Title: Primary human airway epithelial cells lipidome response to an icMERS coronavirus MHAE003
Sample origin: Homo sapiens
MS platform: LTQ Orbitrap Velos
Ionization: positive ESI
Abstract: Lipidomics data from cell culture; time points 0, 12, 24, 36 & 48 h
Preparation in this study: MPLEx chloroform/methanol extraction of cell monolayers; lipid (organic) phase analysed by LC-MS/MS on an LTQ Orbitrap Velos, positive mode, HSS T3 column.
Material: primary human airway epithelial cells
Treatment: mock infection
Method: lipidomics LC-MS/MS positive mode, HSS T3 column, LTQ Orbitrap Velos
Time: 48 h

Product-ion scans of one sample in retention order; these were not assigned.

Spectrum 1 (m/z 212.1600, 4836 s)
mz <- c(97.0216, 116.1545, 124.0457, 140.1480, 141.0807, 152.1278, 153.1701, 154.1609, 155.1921, 156.1605, 166.1731, 167.2079, 183.2007, 194.2260, 196.1052)
intensity <- c(3, 4, 5, 45, 7, 44, 47, 100, 81, 5, 6, 3, 8, 56, 3)

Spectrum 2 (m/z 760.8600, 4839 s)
mz <- c(184.0733, 760.8633)
intensity <- c(67, 100)

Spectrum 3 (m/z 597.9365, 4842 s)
mz <- c(367.4409, 409.3965, 425.4595, 451.4837, 485.5154, 498.3534, 509.4884, 511.5536, 512.7250, 513.4143, 521.5352, 523.4733, 535.6788, 536.6031, 537.4409, 538.2267, 539.5269, 540.5209, 541.5370, 551.7216, 553.6088, 555.0040, 561.8587, 562.7163, 576.8713, 579.6062, 580.6154, 581.6147)
intensity <- c(10, 10, 9, 15, 7, 9, 10, 11, 10, 53, 13, 13, 10, 10, 21, 32, 29, 26, 11, 10, 10, 15, 17, 12, 8, 100, 93, 60)

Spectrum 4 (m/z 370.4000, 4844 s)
mz <- c(160.1852, 195.2245, 227.1794, 244.2751, 282.2053, 285.1116, 286.2863, 287.7437, 295.2284, 296.1208, 310.3528, 311.2943, 312.2585, 313.3152, 314.2173, 326.2867, 328.3747, 329.2132, 335.3581, 352.4346, 353.4382, 354.7436, 360.8229)
intensity <- c(2, 9, 3, 5, 3, 11, 3, 3, 5, 2, 14, 6, 8, 4, 3, 2, 4, 22, 7, 100, 31, 3, 2)

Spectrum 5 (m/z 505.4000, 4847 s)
mz <- c(174.2002, 221.2261, 283.2349, 343.4049, 363.7093, 388.3679, 389.7864, 404.0731, 405.4622, 415.4465, 420.4029, 421.2807, 423.2626, 427.3740, 430.4989, 443.7173, 445.4762, 447.4426, 449.6594, 460.4828, 463.0396, 463.8409, 464.5188, 470.4455, 486.2940, 487.5961, 489.4788, 497.2067)
intensity <- c(3, 3, 8, 4, 3, 3, 3, 4, 3, 3, 13, 10, 3, 3, 5, 5, 13, 17, 3, 4, 6, 4, 3, 3, 6, 100, 3, 22)

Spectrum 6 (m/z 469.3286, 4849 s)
mz <- c(157.1493, 185.1392, 212.2373, 213.2612, 297.3147, 310.7391, 315.3190, 324.3083, 327.0619, 329.3868, 330.2775, 365.0896, 369.9372, 379.8932, 384.1783, 387.3770, 408.3537, 409.4517, 410.3453, 411.4412, 412.3981, 422.6718, 425.8998, 433.4577, 434.5279, 440.0031, 450.7688, 461.1146)
intensity <- c(25, 13, 20, 55, 19, 8, 12, 14, 22, 46, 14, 9, 12, 11, 33, 25, 19, 100, 46, 44, 23, 12, 16, 42, 29, 14, 71, 27)

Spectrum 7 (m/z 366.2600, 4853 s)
mz <- c(124.1534, 192.1859, 197.2331, 211.2084, 234.8585, 239.3017, 240.2568, 251.2792, 279.3013, 281.2577, 282.3178, 294.3083, 296.3247, 306.3479, 307.7411, 309.3850, 320.2993, 321.3738, 323.3883, 324.3700, 330.7477, 337.1620)
intensity <- c(9, 10, 9, 8, 15, 10, 8, 18, 13, 25, 30, 12, 26, 100, 52, 32, 23, 18, 9, 19, 12, 14)

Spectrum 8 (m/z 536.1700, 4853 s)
mz <- c(149.0448, 167.0554, 221.0842, 223.0635, 225.0420, 239.0950, 281.0511, 297.0832, 299.0617, 302.9086, 304.9030, 320.9194, 322.9145, 341.0182, 344.9766, 358.8433, 359.0284, 392.8495, 415.0363, 417.8571, 419.8507, 433.8515, 434.8601, 451.8622, 476.7676, 476.8701, 494.8813, 503.1075)
intensity <- c(39, 15, 9, 8, 2, 5, 50, 2, 100, 5, 3, 13, 7, 6, 12, 8, 15, 3, 52, 39, 2, 4, 7, 11, 3, 87, 3, 7)

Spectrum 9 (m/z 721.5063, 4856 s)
mz <- c(132.8610, 146.9826, 184.0733, 185.0770, 469.1930, 533.3893, 595.3498)
intensity <- c(2, 2, 100, 8, 4, 3, 3)

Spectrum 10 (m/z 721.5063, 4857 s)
mz <- c(184.1329, 185.1918, 465.4067, 491.6713, 518.4619, 537.5942, 551.5743, 575.6796, 580.6125, 595.5662, 597.7010, 623.9683, 631.9757, 636.4377, 637.2795, 661.1105, 661.8656, 662.7336, 663.6079, 677.0205, 679.7860, 685.0344, 687.2213, 694.4281, 703.0529, 703.9875, 704.8821, 713.2695)
intensity <- c(51, 9, 10, 7, 8, 8, 9, 9, 10, 39, 12, 10, 8, 24, 7, 12, 19, 9, 16, 8, 13, 7, 10, 11, 56, 100, 12, 7)

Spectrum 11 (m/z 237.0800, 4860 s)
mz <- c(116.9681, 134.9786, 195.0362, 237.0832)
intensity <- c(36, 4, 100, 12)

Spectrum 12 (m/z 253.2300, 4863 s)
mz <- c(111.9758, 136.9149, 138.1685, 139.1778, 153.1669, 155.1708, 166.2090, 178.2235, 193.2033, 195.1647, 197.0118, 207.1411, 209.1727, 211.1895, 211.9698, 237.1011)
intensity <- c(4, 3, 100, 37, 43, 8, 2, 35, 13, 27, 18, 3, 2, 28, 5, 2)

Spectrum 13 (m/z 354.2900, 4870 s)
mz <- c(103.1383, 175.1433, 294.3268, 296.3224, 337.3573)
intensity <- c(100, 54, 3, 3, 33)

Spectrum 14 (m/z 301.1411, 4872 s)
mz <- c(139.0000, 141.1810, 145.1386, 147.1783, 156.0866, 158.9589, 180.2320, 182.1535, 183.2091, 187.1255, 195.1462, 197.2321, 219.2483, 227.2885, 238.2344, 241.2682, 258.2885, 282.3109, 284.3197, 285.3365)
intensity <- c(18, 21, 9, 9, 7, 19, 9, 11, 27, 26, 20, 14, 49, 13, 7, 93, 7, 94, 100, 16)

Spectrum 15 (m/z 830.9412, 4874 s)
mz <- c(829.9494, 830.4667, 830.5389, 830.6117, 830.6790, 830.9413, 831.1902, 831.2621, 831.3354, 831.4069)
intensity <- c(1, 1, 1, 1, 1, 100, 1, 1, 1, 1)

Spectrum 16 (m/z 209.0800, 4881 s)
mz <- c(137.0924, 138.1485, 140.1827, 149.0883, 167.0483, 168.0565, 182.0937, 190.0076, 191.1416, 192.2049)
intensity <- c(2, 3, 2, 78, 52, 4, 2, 4, 100, 14)

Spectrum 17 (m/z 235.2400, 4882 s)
mz <- c(132.1466, 137.1534, 165.1222, 172.1466, 176.2041, 179.0864, 180.2100, 193.1024, 194.0943, 218.9734)
intensity <- c(59, 7, 17, 2, 8, 14, 4, 100, 9, 6)

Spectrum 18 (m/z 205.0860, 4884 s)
mz <- c(107.8840, 146.0324, 147.0575, 148.0574, 149.0799, 150.0324, 159.0930, 163.1423, 164.1300, 188.1667, 188.8384)
intensity <- c(8, 3, 18, 13, 100, 7, 5, 61, 23, 28, 6)

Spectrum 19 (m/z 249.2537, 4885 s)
mz <- c(118.1895, 132.1465, 132.7750, 231.3181)
intensity <- c(33, 100, 12, 3)

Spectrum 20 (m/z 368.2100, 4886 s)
mz <- c(118.9310, 151.1763, 237.2651, 238.0154, 248.7319, 252.2561, 268.1965, 292.8930, 305.2346, 310.2959, 312.3477, 324.3960, 325.3719, 326.3128, 327.2803, 332.7523, 334.3858, 339.1386, 351.3958, 352.3405)
intensity <- c(7, 7, 7, 9, 8, 16, 7, 11, 11, 41, 10, 7, 27, 37, 7, 19, 11, 16, 100, 7)

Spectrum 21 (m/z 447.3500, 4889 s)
mz <- c(85.1104, 99.1239, 141.1217, 149.1080, 253.2719, 289.2037, 307.2600, 329.3651, 343.3822, 362.1337, 363.3057, 387.2711, 388.4337, 389.4009, 405.2808, 429.5022, 430.4591, 431.2148, 438.9789)
intensity <- c(17, 16, 72, 7, 2, 100, 38, 2, 2, 5, 4, 5, 2, 5, 2, 23, 8, 18, 2)

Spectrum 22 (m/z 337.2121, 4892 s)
mz <- c(123.1595, 142.1816, 163.2088, 175.2068, 179.1570, 181.0211, 183.2254, 209.2377, 219.0855, 223.2245, 237.2486, 246.9661, 249.2669, 251.2446, 252.2279, 259.0611, 261.3109, 264.7670, 278.3440, 279.2406, 280.3068, 291.3199, 309.2982)
intensity <- c(14, 14, 22, 15, 40, 16, 17, 40, 12, 21, 19, 19, 49, 23, 18, 20, 16, 16, 46, 100, 41, 58, 26)

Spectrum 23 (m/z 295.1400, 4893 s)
mz <- c(132.9886, 138.1733, 141.1542, 153.1686, 171.0997, 182.2267, 185.1604, 195.2510, 198.2287, 209.0943, 211.2656, 216.2684, 237.2746, 239.2799, 259.2512, 279.2149)
intensity <- c(12, 50, 90, 8, 11, 98, 10, 100, 28, 18, 15, 10, 64, 72, 25, 21)

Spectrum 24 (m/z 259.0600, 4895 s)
mz <- c(76.0999, 95.1107, 113.0988, 122.9813, 126.1193, 147.1820, 152.0436, 152.8481, 156.1249, 156.9998, 163.1924, 175.2162, 176.1450, 185.1078, 200.1307, 213.1938, 215.2416, 216.1971, 217.1701, 218.0284, 220.2555, 221.9795, 223.1105, 229.2258, 241.0058, 242.1460)
intensity <- c(6, 3, 3, 2, 2, 4, 2, 5, 16, 3, 19, 15, 2, 67, 55, 12, 6, 18, 33, 2, 2, 3, 6, 36, 100, 29)

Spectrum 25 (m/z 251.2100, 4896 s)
mz <- c(117.1361, 149.1189, 154.1617, 167.1898, 169.1953, 175.1095, 179.1960, 191.1633, 194.2144, 195.2496, 209.2027, 233.2325, 234.2505)
intensity <- c(4, 3, 100, 2, 3, 5, 20, 20, 29, 5, 3, 37, 19)

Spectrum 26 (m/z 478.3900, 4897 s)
mz <- c(102.1280, 109.1011, 123.1165, 167.9930, 263.9010, 304.9038, 322.9145, 359.8421, 360.8385, 394.8422, 418.8553, 419.8524, 437.8618)
intensity <- c(5, 3, 2, 4, 4, 14, 33, 8, 30, 2, 26, 100, 3)

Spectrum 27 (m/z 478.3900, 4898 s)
mz <- c(175.2020, 267.3254, 292.7795, 296.3284, 359.3582, 360.2224, 361.0930, 364.6779, 372.1762, 387.1250, 391.4484, 394.3923, 413.8331, 415.3615, 417.4491, 418.2541, 421.4645, 432.6646, 433.4710, 434.4573, 436.4294, 442.4682, 443.4909, 460.5027, 461.4749, 462.5252, 469.1979, 470.0661)
intensity <- c(5, 6, 5, 5, 5, 5, 9, 7, 5, 7, 11, 8, 6, 17, 10, 29, 14, 6, 22, 6, 10, 14, 12, 92, 100, 15, 5, 7)

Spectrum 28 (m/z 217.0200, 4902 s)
mz <- c(55.0456, 83.0552, 113.9318, 115.1174, 123.1651, 138.1719, 142.0224, 143.0741, 155.1566, 158.1171, 159.1945, 166.9031, 171.1345, 172.1077, 175.9623, 184.2369)
intensity <- c(2, 7, 56, 33, 7, 6, 18, 25, 48, 100, 5, 3, 3, 7, 57, 4)

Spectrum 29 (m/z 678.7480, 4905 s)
mz <- c(184.1531, 335.3600, 339.3307, 507.4149, 537.6630, 573.9450, 593.4081, 594.4017, 617.5505, 618.5911, 619.5795, 620.8229, 621.6187, 633.9925, 635.8633, 643.5333, 661.0017, 661.7840, 662.7839)
intensity <- c(3, 2, 2, 3, 2, 2, 5, 7, 3, 6, 7, 7, 4, 2, 3, 6, 100, 69, 15)

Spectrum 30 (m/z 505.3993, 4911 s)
mz <- c(179.0873, 181.1654, 265.2463, 277.2201, 281.2559, 283.2604, 353.6528, 365.2607, 374.3604, 375.6711, 417.3072, 420.2679, 421.4535, 423.3649, 428.4817, 431.4714, 445.4134, 447.1986, 459.8960, 461.5255, 463.4743, 467.3758, 470.5448, 486.2585, 487.5896, 488.5067, 489.2452, 497.1353)
intensity <- c(4, 5, 4, 5, 4, 5, 5, 4, 6, 5, 14, 16, 7, 4, 5, 7, 19, 28, 7, 5, 7, 4, 7, 4, 100, 29, 9, 13)

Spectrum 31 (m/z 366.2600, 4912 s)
mz <- c(114.0120, 135.9184, 154.1204, 170.0918, 238.0081, 274.7452, 320.2938, 348.2168, 348.3142)
intensity <- c(18, 16, 100, 15, 21, 18, 18, 24, 21)

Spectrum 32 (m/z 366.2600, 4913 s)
mz <- c(135.0910, 154.1906, 194.1397, 240.2778, 265.0534, 267.3109, 278.3083, 281.2098, 282.3549, 282.9612, 292.8226, 297.3457, 304.7331, 308.6668, 309.3229, 317.0882, 322.3942, 324.2645, 340.0126, 348.4312, 350.2888)
intensity <- c(5, 40, 4, 6, 4, 13, 8, 12, 11, 3, 3, 6, 4, 18, 9, 5, 18, 15, 5, 100, 8)

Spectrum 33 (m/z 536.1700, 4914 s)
mz <- c(149.0449, 167.0554, 221.0845, 223.0635, 239.0951, 281.0512, 297.0817, 299.0618, 302.9076, 320.9195, 322.9139, 341.0173, 344.9765, 358.8443, 359.0284, 392.8536, 415.0365, 417.8571, 433.8515, 434.8591, 451.8625, 476.7542, 476.8703, 503.1076)
intensity <- c(40, 15, 8, 9, 6, 56, 2, 100, 4, 10, 4, 6, 13, 6, 16, 2, 57, 27, 3, 5, 7, 3, 59, 9)

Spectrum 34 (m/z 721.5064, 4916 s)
mz <- c(176.1066, 184.0732, 185.0767, 398.9721, 503.1648, 527.9547, 595.3324)
intensity <- c(2, 100, 8, 2, 2, 2, 3)

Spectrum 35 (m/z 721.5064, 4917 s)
mz <- c(184.1813, 483.6879, 493.7310, 533.6331, 548.5421, 575.7841, 580.8065, 594.6279, 595.5523, 597.7179, 623.8523, 633.8285, 636.3908, 637.2501, 661.5090, 662.6521, 663.6846, 676.7463, 677.7406, 678.8403, 681.1304, 685.9310, 686.7273, 690.1533, 702.9595, 703.8453, 704.7965, 712.4802)
intensity <- c(56, 15, 18, 10, 11, 22, 10, 12, 42, 13, 14, 13, 30, 19, 41, 17, 32, 9, 12, 18, 11, 16, 20, 11, 37, 100, 52, 18)

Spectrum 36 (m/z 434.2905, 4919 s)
mz <- c(178.1126, 210.9866, 270.3265, 276.2588, 286.1849, 289.3578, 290.3279, 292.7150, 322.2034, 323.1664, 324.1740, 325.1379, 344.1173, 346.2918, 349.2042, 350.3040, 360.3965, 370.8819, 372.0243, 374.3868, 375.3950, 376.3171, 377.3553, 392.4030, 398.3973, 399.4125, 416.4290, 417.3977)
intensity <- c(18, 8, 14, 8, 8, 28, 15, 7, 12, 36, 15, 12, 9, 14, 15, 10, 7, 8, 7, 19, 13, 46, 10, 13, 9, 30, 100, 93)

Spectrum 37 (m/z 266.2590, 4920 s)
mz <- c(126.1575, 139.1657, 151.1145, 166.2050, 167.2105, 170.1989, 180.2233, 181.0813, 206.1581, 207.2609, 209.2336, 224.2440, 248.2984, 249.2086)
intensity <- c(5, 2, 10, 47, 62, 2, 100, 8, 7, 2, 71, 6, 22, 10)

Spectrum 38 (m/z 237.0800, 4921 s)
mz <- c(116.9681, 134.9786, 195.0362, 237.0831)
intensity <- c(36, 4, 100, 12)

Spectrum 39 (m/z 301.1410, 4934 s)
mz <- c(153.1660, 155.8777, 157.1148, 159.1590, 165.2157, 168.1791, 170.1769, 171.1743, 172.0366, 178.1628, 185.1736, 198.1877, 209.2382, 217.0916, 228.2262, 230.2633, 231.2427, 242.2848, 243.2217, 245.1857, 255.2744, 256.1339, 258.2189, 259.1971, 260.3002, 265.2954, 283.3179, 284.3260)
intensity <- c(3, 5, 4, 11, 4, 5, 8, 11, 6, 4, 8, 9, 12, 25, 6, 4, 8, 10, 14, 7, 12, 5, 8, 24, 6, 4, 100, 20)

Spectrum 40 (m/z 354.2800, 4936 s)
mz <- c(175.2122, 294.3678, 296.3405, 335.3968, 336.6607)
intensity <- c(100, 5, 4, 2, 24)

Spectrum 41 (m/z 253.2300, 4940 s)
mz <- c(124.0497, 137.1097, 139.1495, 140.1203, 152.1266, 154.1943, 154.9768, 170.2193, 178.1673, 179.0041, 182.1866, 195.2494, 207.2445, 210.2122, 211.1853, 212.2301, 225.2365, 236.2841, 237.1125, 251.0717)
intensity <- c(3, 2, 49, 29, 5, 48, 7, 2, 56, 6, 5, 30, 2, 14, 39, 3, 5, 100, 6, 2)

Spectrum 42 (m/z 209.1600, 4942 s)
mz <- c(149.0704, 153.1492, 167.1100, 181.2183, 191.1318)
intensity <- c(59, 4, 36, 4, 100)

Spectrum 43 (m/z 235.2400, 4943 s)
mz <- c(124.1386, 132.9519, 137.1650, 138.9976, 157.1603, 162.0896, 175.1772, 179.2108, 191.1573, 193.1533, 193.9306, 208.2390, 226.9409)
intensity <- c(3, 6, 8, 10, 4, 3, 56, 18, 5, 100, 7, 4, 7)

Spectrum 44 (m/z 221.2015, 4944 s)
mz <- c(98.1109, 99.0262, 111.1410, 119.0753, 120.9721, 125.0219, 126.8568, 131.0231, 133.1522, 137.1793, 151.1873, 159.1315, 160.0154, 161.1800, 173.0428, 179.2022, 190.0149, 221.1981)
intensity <- c(37, 17, 19, 12, 4, 16, 4, 3, 4, 7, 24, 4, 3, 100, 5, 21, 4, 12)

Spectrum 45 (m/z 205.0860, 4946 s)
mz <- c(78.0484, 88.0894, 101.1393, 125.8576, 145.0794, 147.1109, 157.1418, 159.1606, 160.9361, 162.2072, 163.2090, 164.1305, 169.2135, 177.1819)
intensity <- c(3, 3, 7, 3, 14, 36, 7, 6, 6, 8, 100, 34, 3, 3)

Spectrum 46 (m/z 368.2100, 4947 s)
mz <- c(132.1606, 308.1499, 351.4133)
intensity <- c(100, 8, 8)

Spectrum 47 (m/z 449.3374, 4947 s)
mz <- c(95.0862, 109.1012, 123.1165, 151.1058, 167.1103, 179.0261, 227.0210, 297.0489, 297.0991)
intensity <- c(87, 58, 71, 59, 42, 100, 44, 47, 45)

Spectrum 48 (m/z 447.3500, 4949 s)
mz <- c(141.1159, 149.0605, 167.1837, 235.2702, 289.2599, 290.0771, 303.3761, 307.3211, 343.0699, 362.3936, 363.0685, 387.3297, 389.4328, 390.6689, 411.4101, 429.5135, 431.3270)
intensity <- c(74, 7, 2, 7, 100, 3, 2, 41, 4, 5, 2, 7, 7, 2, 3, 29, 22)

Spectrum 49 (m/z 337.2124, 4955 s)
mz <- c(177.1956, 178.1218, 179.1377, 191.1259, 195.1957, 197.1956, 199.1458, 209.2370, 221.2804, 251.2481, 253.2311, 254.9770, 256.2417, 266.1617, 267.3203, 283.3289, 301.2812, 302.7180, 319.3400, 320.2068, 325.1761)
intensity <- c(3, 2, 12, 3, 3, 2, 3, 2, 7, 6, 4, 3, 2, 2, 2, 3, 15, 2, 100, 20, 3)

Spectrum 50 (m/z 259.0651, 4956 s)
mz <- c(124.1655, 131.1313, 138.0234, 147.1574, 176.2295, 183.2183, 185.1830, 186.0706, 196.0924, 200.2291, 201.1681, 217.2783, 239.7253)
intensity <- c(5, 4, 4, 8, 5, 5, 100, 17, 9, 46, 17, 31, 12)

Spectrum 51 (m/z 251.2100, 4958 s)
mz <- c(108.0868, 117.0867, 124.1403, 137.1495, 139.1726, 152.1551, 153.1965, 154.1446, 154.9441, 169.2002, 179.1811, 180.1057, 191.1870, 193.2159, 194.1989, 195.1160, 205.2482, 233.2632, 234.2153)
intensity <- c(2, 5, 19, 2, 13, 2, 11, 100, 8, 2, 19, 9, 18, 10, 25, 3, 3, 36, 14)
